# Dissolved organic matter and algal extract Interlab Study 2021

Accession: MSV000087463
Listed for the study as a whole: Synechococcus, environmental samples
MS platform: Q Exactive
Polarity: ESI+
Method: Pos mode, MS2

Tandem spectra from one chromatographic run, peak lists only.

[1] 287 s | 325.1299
119.0864 / 552; 138.0918 / 642; 145.1015 / 462; 147.0809 / 456; 159.0806 / 488; 177.0908 / 443; 191.1064 / 453; 201.0915 / 614; 203.1071 / 519; 219.1009 / 610; 233.1176 / 484; 247.0947 / 487; 261.1121 / 569; 262.1079 / 457; 280.1200 / 435; 307.1277 / 999; 308.1147 / 859; 308.1509 / 641.

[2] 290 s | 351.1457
105.0711 / 361; 164.0716 / 376; 173.0972 / 570; 185.0970 / 398; 187.1131 / 347; 203.1081 / 343; 227.1071 / 441; 245.0821 / 398; 259.1346 / 388; 273.1170 / 384; 274.1102 / 421; 287.1300 / 627; 305.1410 / 580; 306.1360 / 567; 315.1256 / 381; 319.1303 / 999; 333.1403 / 827; 334.1303 / 663.

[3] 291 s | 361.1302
83.0503 / 730; 95.0499 / 631; 107.0862 / 678; 121.0654 / 849; 131.0862 / 638; 135.0809 / 677; 157.1014 / 905; 159.0813 / 743; 227.1063 / 735; 255.1041 / 641; 255.1393 / 748; 269.1190 / 708; 297.1138 / 627; 315.1259 / 999; 315.1620 / 702; 343.1247 / 777; 343.1642 / 816; 344.1539 / 654.

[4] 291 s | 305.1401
107.0498 / 346; 136.0761 / 408; 157.1023 / 396; 159.1174 / 353; 171.1175 / 411; 173.0967 / 370; 187.1123 / 429; 199.1133 / 479; 203.1063 / 358; 245.1284 / 474; 246.0766 / 361; 259.0963 / 357; 259.1353 / 561; 260.0936 / 352; 273.1245 / 999; 287.0995 / 405; 287.1357 / 590; 288.1255 / 471.

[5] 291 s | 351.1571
157.1022 / 244; 161.0970 / 332; 173.0972 / 241; 187.1122 / 220; 227.1085 / 242; 245.1165 / 249; 259.1325 / 227; 274.1125 / 218; 287.1314 / 367; 288.1271 / 220; 302.1023 / 218; 305.1436 / 338; 306.1366 / 219; 319.1311 / 483; 333.1420 / 423; 334.1322 / 415; 334.1689 / 251; 351.1537 / 999.

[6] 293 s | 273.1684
58.0664 / 35; 70.0662 / 25; 81.0710 / 23; 83.0504 / 28; 93.0709 / 32; 99.0450 / 25; 109.0657 / 23; 121.0657 / 27; 139.0760 / 51; 157.1017 / 31; 167.0714 / 28; 185.0968 / 40; 199.1125 / 35; 213.0924 / 32; 227.1072 / 45; 227.1438 / 25; 256.0994 / 31; 273.1684 / 999.

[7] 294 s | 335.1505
107.0865 / 463; 157.1019 / 610; 171.1178 / 531; 173.0966 / 485; 187.1122 / 522; 201.0915 / 649; 215.1062 / 469; 229.0858 / 592; 229.1221 / 644; 243.1376 / 472; 271.1346 / 567; 289.1115 / 536; 289.1472 / 688; 290.1414 / 460; 303.1355 / 919; 317.1073 / 574; 317.1454 / 999; 318.1360 / 717.

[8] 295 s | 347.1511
86.0975 / 649; 95.0503 / 553; 105.0709 / 686; 122.0609 / 861; 123.0813 / 564; 145.1019 / 562; 171.1179 / 613; 173.0971 / 555; 227.1078 / 583; 241.1228 / 746; 255.1399 / 821; 283.1354 / 599; 301.1128 / 811; 301.1443 / 829; 316.1915 / 757; 329.1074 / 560; 329.1430 / 999; 330.1380 / 820.

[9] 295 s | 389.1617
83.0502 / 570; 86.0975 / 841; 95.0502 / 636; 105.0707 / 601; 107.0863 / 765; 109.0658 / 688; 119.0862 / 748; 137.0602 / 627; 147.0812 / 735; 161.0971 / 573; 189.0921 / 622; 211.1121 / 643; 245.9548 / 816; 343.1216 / 709; 343.1579 / 722; 371.1591 / 811; 372.1502 / 605; 372.8613 / 999.

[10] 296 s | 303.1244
86.0975 / 777; 107.0867 / 564; 143.0862 / 577; 145.1020 / 602; 157.1023 / 728; 169.1019 / 550; 173.0971 / 510; 183.1178 / 535; 187.1126 / 669; 211.1131 / 721; 215.1079 / 574; 229.1246 / 583; 243.1045 / 649; 257.1176 / 924; 257.1547 / 682; 258.1151 / 499; 271.1091 / 637; 285.1192 / 999.

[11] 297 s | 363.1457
145.1015 / 494; 171.1177 / 443; 197.0974 / 526; 201.0919 / 449; 211.1124 / 448; 213.1282 / 443; 215.1078 / 595; 243.1034 / 520; 257.1188 / 622; 271.1344 / 577; 285.1151 / 582; 299.1297 / 735; 303.1284 / 481; 317.1417 / 964; 327.1248 / 588; 331.1292 / 610; 345.1392 / 999; 346.1305 / 617.

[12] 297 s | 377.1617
83.0502 / 454; 86.0975 / 651; 107.0863 / 439; 109.0657 / 456; 120.0816 / 548; 135.0811 / 530; 161.0966 / 458; 206.1183 / 827; 227.1076 / 473; 239.1443 / 443; 285.1506 / 481; 313.1460 / 617; 331.1196 / 627; 331.1583 / 704; 345.1447 / 452; 359.1166 / 477; 359.1596 / 999; 360.1490 / 514.
